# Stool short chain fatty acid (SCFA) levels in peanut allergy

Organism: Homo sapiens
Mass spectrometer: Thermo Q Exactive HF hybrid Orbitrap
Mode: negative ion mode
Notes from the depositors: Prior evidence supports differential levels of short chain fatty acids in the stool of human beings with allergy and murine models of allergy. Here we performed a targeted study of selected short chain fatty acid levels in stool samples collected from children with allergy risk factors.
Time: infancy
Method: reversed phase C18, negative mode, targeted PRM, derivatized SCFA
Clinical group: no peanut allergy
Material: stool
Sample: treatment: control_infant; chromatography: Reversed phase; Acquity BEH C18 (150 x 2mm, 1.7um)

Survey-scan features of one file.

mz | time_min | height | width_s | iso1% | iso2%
170.9868 | 7.60 | 1.4e4 | 5 | - | -
218.9632 | 7.60 | 7.3e3 | 33 | - | -
361.0137 | 7.60 | 5.7e3 | 2 | - | -
190.0012 | 7.61 | 6.2e3 | 12 | - | -
185.0226 | 7.62 | 5.8e3 | 10 | - | -
410.8131 | 7.63 | 5.5e3 | 4 | - | -
190.9933 | 7.63 | 1.3e4 | 9 | - | -
365.0082 | 7.63 | 5.7e3 | 10 | - | -
222.9835 | 7.63 | 5.5e3 | 9 | - | -
327.0478 | 7.64 | 5.7e3 | 6 | - | -
183.0069 | 7.64 | 5.7e3 | 10 | - | -
352.9884 | 7.64 | 5.6e3 | 3 | - | -
235.9914 | 7.65 | 2.3e4 | 17 | - | -
207.9850 | 7.65 | 7.5e3 | 38 | - | -
177.8649 | 7.65 | 5.5e3 | 4 | - | -
248.0315 | 7.65 | 1.7e4 | 3 | - | -
422.0462 | 7.65 | 1.6e4 | 3 | - | -
376.0405 | 7.65 | 6.7e3 | 2 | - | -
317.8308 | 7.65 | 6.3e3 | 8 | - | -
152.9776 | 7.65 | 5.5e3 | 7 | - | -
337.8894 | 7.65 | 5.4e3 | 4 | - | -
371.0486 | 7.66 | 1.4e4 | 3 | - | -
170.9868 | 7.66 | 1.4e4 | 4 | - | -
337.0299 | 7.66 | 5.4e3 | 3 | - | -
293.0258 | 7.66 | 6.1e3 | 3 | - | -
221.0241 | 7.66 | 5.3e3 | 8 | - | -
233.0045 | 7.67 | 9.0e3 | 6 | - | -
355.0040 | 7.67 | 5.5e3 | 5 | - | -
177.0399 | 7.67 | 5.5e3 | 10 | - | -
296.1255 | 7.68 | 8.7e3 | 3 | - | -
297.0007 | 7.68 | 6.2e3 | 5 | - | -
191.0194 | 7.68 | 5.4e3 | 3 | - | -
315.8336 | 7.68 | 8.5e3 | 64 | - | -
218.8537 | 7.68 | 6.2e3 | 4 | - | -
185.0027 | 7.68 | 5.8e3 | 3 | - | -
291.8655 | 7.69 | 5.8e3 | 10 | - | -
155.9307 | 7.69 | 6.4e3 | 18 | - | -
369.0196 | 7.69 | 5.8e3 | 9 | - | -
196.8850 | 7.70 | 6.4e3 | 19 | - | -
174.9979 | 7.70 | 9.9e3 | 3 | - | -
200.9192 | 7.70 | 8.1e3 | 65 | - | -
157.0499 | 7.70 | 5.7e3 | 34 | - | -
170.9868 | 7.71 | 1.4e4 | 5 | - | -
171.1021 | 7.71 | 1.3e4 | 24 | - | -
292.9870 | 7.71 | 8.6e3 | 33 | - | -
226.9007 | 7.71 | 8.1e3 | 14 | - | -
307.0511 | 7.71 | 7.8e3 | 2 | - | -
285.0370 | 7.71 | 6.0e3 | 4 | - | -
233.0243 | 7.71 | 5.6e3 | 10 | - | -
327.8599 | 7.71 | 5.4e3 | 3 | - | -
186.9819 | 7.71 | 5.2e3 | 2 | - | -
174.9978 | 7.72 | 1.0e4 | 2 | - | -
264.9946 | 7.72 | 6.5e3 | 15 | - | -
291.8841 | 7.72 | 6.1e3 | 6 | - | -
229.9975 | 7.72 | 5.9e3 | 11 | - | -
233.0043 | 7.72 | 8.7e3 | 2 | - | -
288.0444 | 7.72 | 8.6e3 | 2 | - | -
289.0417 | 7.72 | 5.3e3 | 2 | - | -
235.8620 | 7.73 | 2.3e4 | 19 | - | -
189.1128 | 7.73 | 1.3e4 | 24 | - | -
295.8821 | 7.73 | 6.2e3 | 9 | - | -
263.8898 | 7.73 | 5.8e3 | 11 | - | -
223.0283 | 7.73 | 2.6e4 | 3 | - | -
346.9977 | 7.73 | 6.0e3 | 5 | - | -
311.8524 | 7.73 | 5.7e3 | 4 | - | -
271.0051 | 7.73 | 5.4e3 | 11 | - | -
151.0393 | 7.73 | 5.2e3 | 3 | - | -
435.1429 | 7.74 | 9.4e3 | 2 | - | -
207.0509 | 7.74 | 5.5e3 | 5 | - | -
311.0165 | 7.74 | 6.8e3 | 26 | - | -
216.9928 | 7.75 | 5.4e3 | 2 | - | -
240.9905 | 7.75 | 5.6e3 | 3 | - | -
365.0083 | 7.76 | 6.1e3 | 9 | - | -
168.9912 | 7.76 | 6.1e3 | 7 | - | -
229.9011 | 7.76 | 5.4e3 | 7 | - | -
170.9868 | 7.77 | 1.5e4 | 2 | - | -
363.8700 | 7.77 | 5.3e3 | 6 | - | -
193.0502 | 7.77 | 1.0e4 | 5 | - | -
295.0414 | 7.77 | 6.5e3 | 30 | - | -
301.0484 | 7.78 | 6.1e3 | 4 | - | -
175.9681 | 7.78 | 5.9e3 | 8 | - | -
218.8537 | 7.78 | 5.7e3 | 4 | - | -
240.9109 | 7.78 | 5.4e3 | 5 | - | -
416.1835 | 7.78 | 7.2e3 | 1 | - | -
186.9819 | 7.78 | 7.0e3 | 4 | - | -
289.6179 | 7.78 | 8.9e3 | 12 | - | -
209.9188 | 7.78 | 7.4e3 | 23 | - | -
307.8565 | 7.78 | 6.4e3 | 4 | - | -
326.9041 | 7.78 | 6.1e3 | 10 | - | -
272.0681 | 7.78 | 5.9e3 | 2 | - | -
365.0247 | 7.79 | 5.7e3 | 3 | - | -
226.9275 | 7.79 | 5.3e3 | 6 | - | -
164.8969 | 7.79 | 6.3e3 | 9 | - | -
170.9868 | 7.80 | 1.5e4 | 2 | - | -
222.8991 | 7.80 | 6.1e3 | 4 | - | -
196.9840 | 7.80 | 2.5e4 | 51 | - | -
294.9821 | 7.80 | 1.6e4 | 15 | - | -
284.0715 | 7.81 | 1.1e4 | 3 | - | -
174.9979 | 7.81 | 9.7e3 | 4 | - | -
355.0040 | 7.81 | 5.4e3 | 3 | - | -
190.9469 | 7.81 | 5.2e3 | 2 | - | -
317.8308 | 7.81 | 6.4e3 | 15 | - | -
226.9001 | 7.81 | 6.0e3 | 11 | - | -
230.9888 | 7.81 | 5.9e3 | 7 | - | -
274.0206 | 7.81 | 7.2e3 | 12 | - | -
262.9763 | 7.82 | 2.2e4 | 25 | - | -
181.0113 | 7.82 | 7.4e3 | 26 | - | -
337.0135 | 7.82 | 5.3e3 | 3 | - | -
252.0992 | 7.82 | 1.1e4 | 5 | - | -
314.8512 | 7.82 | 7.0e3 | 5 | - | -
379.0041 | 7.82 | 5.3e3 | 3 | - | -
335.0142 | 7.83 | 6.2e3 | 3 | - | -
157.0499 | 7.83 | 6.0e3 | 2 | - | -
369.0197 | 7.83 | 5.5e3 | 11 | - | -
321.9041 | 7.83 | 5.4e3 | 3 | - | -
377.0448 | 7.83 | 5.3e3 | 3 | - | -
395.0353 | 7.84 | 8.2e3 | 44 | - | -
293.0062 | 7.84 | 7.1e3 | 12 | - | -
172.9291 | 7.84 | 5.6e3 | 5 | - | -
429.8603 | 7.84 | 5.5e3 | 7 | - | -
207.0083 | 7.85 | 7.5e3 | 13 | - | -
271.0414 | 7.85 | 9.6e3 | 33 | - | -
297.0170 | 7.85 | 6.5e3 | 15 | - | -
233.0244 | 7.85 | 5.8e3 | 5 | - | -
346.9977 | 7.85 | 6.3e3 | 11 | - | -
449.0075 | 7.85 | 5.8e3 | 6 | - | -
170.9868 | 7.86 | 1.6e4 | 3 | - | -
236.9792 | 7.86 | 1.0e4 | 32 | - | -
174.9971 | 7.86 | 8.5e3 | 12 | - | -
321.9237 | 7.86 | 7.8e3 | 5 | - | -
155.8649 | 7.86 | 5.8e3 | 4 | - | -
179.0708 | 7.86 | 5.8e3 | 12 | - | -
280.0943 | 7.86 | 1.4e4 | 3 | - | -
159.1019 | 7.86 | 6.0e3 | 4 | - | -
319.9266 | 7.87 | 7.1e3 | 6 | - | -
229.9011 | 7.87 | 6.6e3 | 3 | - | -
339.9842 | 7.87 | 6.6e3 | 11 | - | -
318.8754 | 7.87 | 5.4e3 | 3 | - | -
154.8978 | 7.87 | 5.3e3 | 6 | - | -
297.0006 | 7.87 | 5.3e3 | 2 | - | -
350.0130 | 7.87 | 2.2e4 | 21 | - | -
217.0128 | 7.87 | 5.9e3 | 6 | - | -
383.0156 | 7.87 | 5.4e3 | 1 | - | -
273.0634 | 7.88 | 1.1e4 | 3 | - | -
202.1164 | 7.88 | 9.2e3 | 8 | - | -
202.9971 | 7.88 | 6.6e3 | 8 | - | -
199.0973 | 7.88 | 5.6e3 | 5 | - | -
259.0210 | 7.88 | 6.0e3 | 29 | - | -
295.0214 | 7.88 | 5.3e3 | 6 | - | -
151.0393 | 7.88 | 5.3e3 | 3 | - | -
329.9556 | 7.89 | 1.3e4 | 5 | - | -
168.9912 | 7.89 | 5.4e3 | 7 | - | -
293.0897 | 7.89 | 7.6e3 | 1 | - | -
293.0259 | 7.89 | 7.4e3 | 3 | - | -
247.0839 | 7.89 | 6.4e3 | 2 | - | -
291.8841 | 7.89 | 6.3e3 | 5 | - | -
428.1039 | 7.90 | 1.2e4 | 2 | - | -
352.9885 | 7.90 | 6.8e3 | 2 | - | -
332.9225 | 7.90 | 5.3e3 | 2 | - | -
331.9526 | 7.90 | 8.9e3 | 12 | - | -
326.9042 | 7.91 | 5.2e3 | 2 | - | -
170.9868 | 7.91 | 1.5e4 | 3 | - | -
217.0293 | 7.91 | 6.0e3 | 5 | - | -
449.0072 | 7.91 | 5.8e3 | 2 | - | -
195.9242 | 7.91 | 5.7e3 | 2 | - | -
343.0228 | 7.91 | 5.5e3 | 5 | - | -
185.0063 | 7.92 | 6.6e3 | 8 | - | -
322.9980 | 7.92 | 8.7e3 | 7 | - | -
368.8902 | 7.92 | 8.6e3 | 66 | - | -
252.0127 | 7.92 | 6.8e3 | 2 | - | -
184.8951 | 7.92 | 6.3e3 | 13 | - | -
377.0449 | 7.92 | 5.9e3 | 3 | - | -
223.0915 | 7.93 | 1.0e4 | 2 | - | -
328.9480 | 7.93 | 1.0e4 | 4 | - | -
168.0296 | 7.93 | 7.6e3 | 28 | - | -
322.0685 | 7.93 | 6.2e3 | 2 | - | -
177.0399 | 7.93 | 5.3e3 | 3 | - | -
201.0150 | 7.93 | 1.2e4 | 4 | - | -
218.9633 | 7.93 | 5.7e3 | 3 | - | -
308.8904 | 7.94 | 2.0e4 | 4 | - | -
266.9481 | 7.94 | 1.7e4 | 3 | - | -
469.2813 | 7.94 | 1.7e4 | 2 | - | -
206.0069 | 7.94 | 1.3e4 | 3 | - | -
310.8875 | 7.94 | 1.2e4 | 4 | - | -
297.0169 | 7.94 | 6.5e3 | 5 | - | -
175.9928 | 7.94 | 2.3e4 | 4 | - | -
237.9448 | 7.94 | 8.5e3 | 4 | - | -
259.0210 | 7.94 | 5.7e3 | 3 | - | -
222.9835 | 7.95 | 5.7e3 | 3 | - | -
220.0726 | 7.95 | 2.4e4 | 4 | - | -
339.2003 | 7.95 | 7.3e3 | 3 | - | -
185.0275 | 7.95 | 6.5e3 | 6 | - | -
219.0049 | 7.95 | 5.7e3 | 4 | - | -
226.9006 | 7.95 | 8.9e3 | 6 | - | -
319.9266 | 7.96 | 6.2e3 | 2 | - | -
218.8537 | 7.96 | 5.4e3 | 3 | - | -
355.0040 | 7.96 | 5.6e3 | 2 | - | -
327.8596 | 7.96 | 5.4e3 | 3 | - | -
247.0200 | 7.97 | 6.3e3 | 16 | - | -
320.9981 | 7.97 | 7.0e3 | 4 | - | -
